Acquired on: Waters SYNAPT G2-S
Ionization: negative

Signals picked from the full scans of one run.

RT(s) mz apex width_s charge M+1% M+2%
180 427.198 1.6e3 4 1 30 -
180 206.082 1.4e3 3 - - -
180 491.156 1.1e3 3 - - -
180 196.061 8.6e2 4 - - -
180 483.035 7.0e2 5 - - -
180 377.182 4.7e2 6 - - -
180 428.044 4.7e2 18 - - -
180 379.141 2.5e2 9 - - -
181 245.093 4.1e3 5 - - -
181 239.090 1.7e3 4 - - -
181 203.082 7.9e2 3 - - -
181 268.037 7.2e2 6 - - -
181 282.134 2.5e2 13 - - -
181 445.207 2.1e2 10 - - -
182 285.171 3.0e3 4 - - -
182 120.045 2.2e3 4 - - -
182 318.138 1.5e3 4 - - -
182 136.040 1.1e3 4 - - -
182 187.097 7.0e2 4 - - -
182 595.132 6.0e2 17 - - -
182 205.007 4.6e2 29 - - -
182 212.092 3.4e2 7 - - -
182 301.056 2.5e2 31 - - -
183 371.132 2.0e3 5 1 23 -
183 129.092 9.3e2 8 - - -
183 682.084 9.2e2 6 - - -
183 737.184 8.4e2 4 - - -
183 331.140 3.4e2 14 - - -
184 469.076 3.1e3 5 1 27 -
184 253.035 2.5e3 9 - - -
184 660.104 2.2e3 4 1 37 -
184 667.224 2.0e3 3 - - -
184 620.200 1.9e3 4 - - -
184 397.151 1.5e3 4 - - -
184 693.116 1.5e3 8 - - -
184 536.131 1.2e3 5 1 46 -
184 819.234 1.2e3 4 - - -
184 309.100 1.2e3 5 - - -
184 103.003 1.1e3 6 - - -
184 130.998 7.6e2 11 - - -
184 305.159 6.8e2 7 - - -
184 515.081 6.5e2 8 - - -
184 380.175 6.1e2 9 - - -
184 547.019 6.0e2 4 1 32 -
184 485.050 5.9e2 7 - - -
184 665.211 5.8e2 10 - - -
184 121.029 5.7e2 8 - - -
184 404.173 5.4e2 8 - - -
184 137.024 4.3e2 13 - - -
184 701.140 3.2e2 7 - - -
184 436.167 3.0e2 7 - - -
184 318.102 2.7e2 10 - - -
184 401.146 2.4e2 13 - - -
184 573.129 2.2e2 9 - - -
185 199.097 3.8e3 4 - - -
185 809.252 3.6e3 4 - - -
185 503.084 2.8e3 4 - - -
185 433.115 2.5e3 9 1 19 -
185 475.088 2.1e3 5 - - -
185 155.108 1.5e3 9 - - -
185 365.183 1.1e3 12 - - -
185 849.283 8.0e2 6 - - -
185 299.058 7.6e2 6 - - -
185 715.099 6.9e2 5 - - -
185 272.023 6.3e2 4 - - -
185 881.217 5.2e2 5 - - -
185 461.110 4.3e2 14 - - -
185 341.089 3.3e2 6 - - -
185 116.035 2.8e2 5 - - -
185 306.137 2.8e2 6 - - -
185 415.198 2.6e2 21 - - -
185 263.006 2.6e2 8 - - -
186 289.165 2.0e3 8 1 19 -
186 240.124 1.7e3 6 - - -
186 518.168 7.2e2 5 - - -
186 346.134 6.5e2 8 - - -
186 358.130 5.6e2 7 - - -
186 231.087 4.0e2 6 - - -
186 101.024 2.4e2 12 - - -
186 219.069 2.0e2 16 - - -
187 433.077 2.9e3 5 - - -
187 375.130 1.4e3 6 - - -
187 332.117 1.1e3 6 - - -
187 223.061 1.0e3 6 - - -
187 209.045 1.0e3 5 - - -
187 413.145 8.3e2 6 - - -
187 373.150 8.2e2 6 - - -
187 240.085 7.3e2 7 - - -
187 302.055 5.7e2 12 - - -
187 265.107 2.9e2 14 - - -
189 379.213 2.2e3 4 - - -
189 211.061 1.3e3 5 - - -
189 361.130 1.2e3 9 - - -
189 615.221 8.1e2 4 - - -
189 133.069 7.2e2 6 - - -
189 269.102 6.3e2 11 - - -
189 433.205 5.4e2 14 - - -
189 417.173 3.7e2 7 - - -
189 451.125 3.6e2 9 - - -
190 591.173 4.1e3 5 - - -
